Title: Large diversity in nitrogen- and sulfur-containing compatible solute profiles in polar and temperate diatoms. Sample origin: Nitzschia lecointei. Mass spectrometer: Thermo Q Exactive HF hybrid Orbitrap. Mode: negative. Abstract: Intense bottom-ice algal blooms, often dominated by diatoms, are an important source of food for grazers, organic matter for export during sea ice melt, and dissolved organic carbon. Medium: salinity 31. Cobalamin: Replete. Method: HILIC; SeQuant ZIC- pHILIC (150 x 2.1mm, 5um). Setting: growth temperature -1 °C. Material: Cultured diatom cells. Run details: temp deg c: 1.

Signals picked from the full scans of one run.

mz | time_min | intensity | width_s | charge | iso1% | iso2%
60.983 | 12.83 | 1.2e6 | 12 | - | - | -
61.001 | 12.89 | 1.1e6 | 8 | - | - | -
68.013 | 12.89 | 7.1e5 | 5 | - | - | -
96.959 | 12.91 | 1.7e6 | 20 | - | - | -
171.991 | 12.91 | 1.2e6 | 18 | - | - | -
415.146 | 12.92 | 1.2e7 | 12 | 1 | 17 | 4
94.979 | 12.94 | 3.4e6 | 37 | - | - | -
478.142 | 12.94 | 1.1e6 | 11 | 1 | 17 | -
60.967 | 12.97 | 8.2e5 | 6 | - | - | -
116.927 | 13.06 | 7.7e5 | 80 | - | - | -
98.955 | 13.17 | 2.1e6 | 5 | - | - | -
174.937 | 13.17 | 8.2e5 | 8 | - | - | -
61.000 | 13.19 | 1.3e6 | 22 | - | - | -
301.163 | 13.23 | 1.0e7 | 14 | 1 | 12 | -
61.001 | 13.23 | 1.0e6 | 6 | - | - | -
60.983 | 13.23 | 9.9e5 | 6 | - | - | -
60.983 | 13.28 | 1.1e6 | 11 | - | - | -
106.040 | 13.29 | 7.0e6 | 9 | - | - | -
107.035 | 13.29 | 2.5e6 | 4 | - | - | -
109.040 | 13.29 | 1.9e6 | 5 | - | - | -
91.029 | 13.29 | 1.3e6 | 4 | - | - | -
145.051 | 13.29 | 9.7e5 | 4 | - | - | -
65.013 | 13.29 | 9.0e5 | 4 | - | - | -
68.013 | 13.31 | 7.1e5 | 5 | - | - | -
140.976 | 13.32 | 1.4e7 | 9 | - | - | -
95.983 | 13.32 | 7.6e6 | 9 | - | - | -
275.089 | 13.38 | 1.7e6 | 7 | 1 | 14 | -
60.983 | 13.40 | 1.3e6 | 11 | - | - | -
118.941 | 13.41 | 1.0e6 | 11 | - | - | -
136.939 | 13.43 | 1.1e6 | 30 | - | - | -
97.958 | 13.45 | 7.7e6 | 4 | - | - | -
61.000 | 13.45 | 1.3e6 | 18 | - | - | -
96.909 | 13.46 | 1.6e6 | 6 | - | - | -
60.967 | 13.46 | 1.1e6 | 6 | - | - | -
216.897 | 13.46 | 1.1e6 | 22 | - | - | -
96.941 | 13.48 | 2.2e6 | 5 | - | - | -
330.842 | 13.51 | 1.3e6 | 14 | - | - | -
96.713 | 13.51 | 1.1e6 | 8 | - | - | -
96.959 | 13.52 | 1.7e9 | 15 | 1 | 0 | 5
194.927 | 13.52 | 2.7e8 | 14 | 1 | 0 | 9
97.958 | 13.52 | 1.3e7 | 13 | - | - | -
216.909 | 13.52 | 4.1e6 | 19 | - | - | -
176.916 | 13.52 | 2.8e6 | 14 | - | - | -
79.956 | 13.54 | 8.4e6 | 14 | - | - | -
314.865 | 13.54 | 4.1e6 | 15 | 1 | 17 | 25
83.024 | 13.54 | 2.3e6 | 6 | - | - | -
176.997 | 13.54 | 1.5e6 | 7 | - | - | -
68.013 | 13.54 | 8.4e5 | 7 | - | - | -
95.951 | 13.54 | 8.0e5 | 11 | - | - | -
100.959 | 13.54 | 7.4e5 | 14 | - | - | -
195.926 | 13.55 | 4.3e6 | 14 | - | - | -
97.010 | 13.55 | 1.1e6 | 13 | - | - | -
96.870 | 13.55 | 8.0e5 | 14 | - | - | -
96.941 | 13.57 | 2.5e6 | 9 | - | - | -
174.937 | 13.57 | 9.4e5 | 28 | - | - | -
292.895 | 13.58 | 1.6e6 | 10 | - | - | -
97.008 | 13.60 | 9.4e5 | 14 | - | - | -
128.034 | 13.63 | 9.5e5 | 24 | - | - | -
96.977 | 13.65 | 1.9e6 | 18 | - | - | -
61.001 | 13.65 | 1.2e6 | 19 | - | - | -
60.983 | 13.68 | 1.1e6 | 13 | - | - | -
60.992 | 13.74 | 6.9e8 | 719 | 1 | 1 | -
60.008 | 13.76 | 1.9e6 | 96 | - | - | -
60.983 | 13.77 | 1.3e6 | 9 | - | - | -
118.941 | 13.77 | 1.2e6 | 16 | - | - | -
61.017 | 13.79 | 8.0e5 | 11 | - | - | -
107.035 | 13.84 | 2.0e6 | 4 | - | - | -
91.029 | 13.84 | 9.3e5 | 4 | - | - | -
145.051 | 13.84 | 7.4e5 | 4 | - | - | -
88.987 | 13.85 | 4.8e6 | 23 | - | - | -
60.983 | 13.90 | 1.1e6 | 21 | - | - | -
65.013 | 13.95 | 8.2e5 | 5 | - | - | -
106.040 | 13.99 | 7.9e6 | 6 | 1 | 6 | -
107.035 | 13.99 | 2.4e6 | 6 | - | - | -
61.000 | 13.99 | 1.3e6 | 60 | - | - | -
91.029 | 13.99 | 1.2e6 | 6 | - | - | -
145.051 | 13.99 | 1.1e6 | 6 | - | - | -
65.013 | 13.99 | 1.0e6 | 3 | - | - | -
68.013 | 13.99 | 8.9e5 | 8 | - | - | -
131.035 | 13.99 | 7.3e5 | 6 | - | - | -
191.019 | 14.01 | 5.0e6 | 13 | 1 | 7 | -
132.056 | 14.01 | 1.6e6 | 6 | 1 | 11 | -
194.927 | 14.05 | 1.4e7 | 4 | - | - | -
60.967 | 14.07 | 7.9e5 | 8 | - | - | -
83.024 | 14.14 | 2.3e6 | 5 | - | - | -
109.040 | 14.14 | 2.1e6 | 6 | - | - | -
145.051 | 14.14 | 1.2e6 | 5 | - | - | -
65.013 | 14.14 | 1.0e6 | 4 | - | - | -
68.013 | 14.14 | 8.5e5 | 4 | - | - | -
92.024 | 14.14 | 7.8e5 | 6 | - | - | -
61.001 | 14.24 | 1.0e6 | 6 | - | - | -
98.955 | 14.33 | 2.4e6 | 4 | - | - | -
194.927 | 14.33 | 9.7e5 | 4 | - | - | -
194.927 | 14.42 | 7.0e6 | 5 | - | - | -
60.983 | 14.42 | 1.2e6 | 17 | - | - | -
61.001 | 14.47 | 1.2e6 | 15 | - | - | -
61.004 | 14.47 | 9.8e5 | 5 | - | - | -
132.056 | 14.49 | 2.0e6 | 6 | - | - | -
131.035 | 14.49 | 9.4e5 | 5 | - | - | -
121.051 | 14.49 | 9.1e5 | 5 | - | - | -
118.040 | 14.49 | 8.0e5 | 5 | - | - | -
171.067 | 14.49 | 7.6e5 | 5 | - | - | -
157.051 | 14.49 | 7.4e5 | 5 | - | - | -
60.983 | 14.50 | 1.3e6 | 10 | - | - | -
60.967 | 14.50 | 7.9e5 | 6 | - | - | -
60.967 | 14.63 | 8.1e5 | 8 | - | - | -
106.040 | 14.66 | 9.4e6 | 14 | - | - | -
107.035 | 14.66 | 3.3e6 | 13 | - | - | -
132.056 | 14.66 | 1.9e6 | 10 | - | - | -
145.051 | 14.66 | 1.3e6 | 6 | - | - | -
65.013 | 14.66 | 1.0e6 | 9 | - | - | -
148.051 | 14.66 | 8.1e5 | 10 | - | - | -
122.035 | 14.66 | 7.1e5 | 7 | - | - | -
91.029 | 14.68 | 1.5e6 | 13 | - | - | -
92.024 | 14.68 | 1.0e6 | 6 | - | - | -
109.040 | 14.69 | 2.6e6 | 14 | 1 | 6 | -
83.024 | 14.69 | 2.6e6 | 10 | - | - | -
60.983 | 14.69 | 1.3e6 | 8 | - | - | -
68.013 | 14.69 | 9.8e5 | 11 | - | - | -
136.051 | 14.69 | 8.1e5 | 9 | - | - | -
121.051 | 14.69 | 7.5e5 | 10 | - | - | -
96.959 | 14.76 | 2.9e7 | 4 | - | - | -
194.927 | 14.76 | 7.7e6 | 7 | - | - | -
61.987 | 14.76 | 2.5e6 | 75 | - | - | -
94.979 | 14.76 | 2.4e6 | 102 | - | - | -
98.955 | 14.76 | 1.2e6 | 4 | - | - | -
61.001 | 14.78 | 1.2e6 | 26 | - | - | -
60.983 | 14.87 | 1.3e6 | 13 | - | - | -
60.983 | 14.92 | 9.1e5 | 8 | - | - | -
106.040 | 14.94 | 9.2e6 | 5 | 1 | 5 | -
107.035 | 14.94 | 2.8e6 | 5 | - | - | -
109.040 | 14.94 | 2.7e6 | 4 | 1 | 4 | -
83.024 | 14.94 | 2.6e6 | 5 | - | - | -
132.056 | 14.94 | 1.6e6 | 5 | - | - | -
145.051 | 14.94 | 1.4e6 | 4 | - | - | -
91.029 | 14.94 | 1.4e6 | 6 | - | - | -
65.013 | 14.94 | 9.4e5 | 4 | - | - | -
92.024 | 14.94 | 9.2e5 | 4 | - | - | -
68.013 | 14.94 | 9.0e5 | 4 | - | - | -
136.051 | 14.94 | 8.3e5 | 12 | - | - | -
82.029 | 14.94 | 7.9e5 | 5 | - | - | -
121.051 | 14.94 | 7.8e5 | 4 | - | - | -
163.062 | 14.94 | 7.7e5 | 5 | - | - | -
105.045 | 14.94 | 7.5e5 | 5 | - | - | -
134.035 | 14.94 | 7.4e5 | 4 | - | - | -
148.051 | 14.94 | 7.3e5 | 8 | - | - | -
150.066 | 14.94 | 7.2e5 | 4 | - | - | -
60.983 | 15.02 | 1.0e6 | 13 | - | - | -
116.927 | 15.10 | 1.4e6 | 65 | - | - | -
107.035 | 15.13 | 2.5e6 | 5 | - | - | -
65.013 | 15.13 | 1.5e6 | 4 | - | - | -
145.051 | 15.13 | 1.2e6 | 4 | - | - | -
66.009 | 15.13 | 8.6e5 | 16 | - | - | -
92.024 | 15.13 | 7.6e5 | 5 | - | - | -
122.035 | 15.13 | 7.3e5 | 3 | - | - | -
60.983 | 15.14 | 1.2e6 | 4 | - | - | -
60.967 | 15.19 | 8.5e5 | 12 | - | - | -
61.000 | 15.30 | 1.2e6 | 33 | - | - | -
83.024 | 15.39 | 2.3e6 | 8 | - | - | -
65.013 | 15.39 | 2.2e6 | 4 | - | - | -
91.029 | 15.39 | 1.4e6 | 10 | - | - | -
92.024 | 15.39 | 8.4e5 | 8 | - | - | -
131.035 | 15.39 | 7.5e5 | 12 | - | - | -
106.040 | 15.41 | 9.0e6 | 8 | 1 | 5 | -
145.051 | 15.41 | 1.0e6 | 8 | - | - | -
68.013 | 15.41 | 8.4e5 | 8 | - | - | -
105.045 | 15.42 | 8.0e5 | 8 | - | - | -
209.009 | 15.50 | 1.9e6 | 11 | 1 | 15 | -
60.983 | 15.52 | 1.2e6 | 5 | - | - | -
165.019 | 15.53 | 9.2e5 | 11 | - | - | -
65.013 | 15.57 | 9.8e5 | 4 | - | - | -
62.996 | 15.71 | 7.6e6 | 719 | - | - | -
61.000 | 15.74 | 1.3e6 | 16 | - | - | -
60.983 | 15.80 | 1.3e6 | 25 | - | - | -
61.000 | 15.87 | 1.3e6 | 8 | - | - | -
106.040 | 15.96 | 6.8e6 | 33 | - | - | -
107.035 | 15.96 | 2.4e6 | 5 | - | - | -
145.051 | 15.96 | 8.8e5 | 5 | - | - | -
131.035 | 15.96 | 8.3e5 | 4 | - | - | -
60.984 | 16.07 | 9.4e5 | 13 | - | - | -
65.013 | 16.09 | 8.1e5 | 5 | - | - | -
109.040 | 16.10 | 2.0e6 | 18 | - | - | -
83.024 | 16.10 | 1.6e6 | 9 | - | - | -
61.002 | 16.26 | 8.9e5 | 6 | - | - | -
60.982 | 16.38 | 8.7e5 | 8 | - | - | -
61.002 | 16.40 | 9.0e5 | 6 | - | - | -
60.967 | 16.46 | 8.3e5 | 5 | - | - | -
65.013 | 16.49 | 1.1e6 | 5 | - | - | -
68.013 | 16.49 | 8.5e5 | 5 | - | - | -
83.024 | 16.51 | 1.8e6 | 7 | - | - | -
61.001 | 16.51 | 1.3e6 | 51 | - | - | -
212.075 | 16.53 | 4.8e7 | 719 | 1 | 11 | 1
60.967 | 16.59 | 9.0e5 | 6 | - | - | -
61.017 | 16.59 | 7.5e5 | 15 | - | - | -
145.051 | 16.64 | 8.4e5 | 8 | - | - | -
60.983 | 16.70 | 1.1e6 | 8 | - | - | -
94.979 | 16.83 | 1.8e6 | 136 | - | - | -
60.983 | 16.86 | 1.3e6 | 10 | - | - | -
121.051 | 16.87 | 7.8e5 | 18 | - | - | -
61.000 | 16.95 | 1.2e6 | 24 | - | - | -
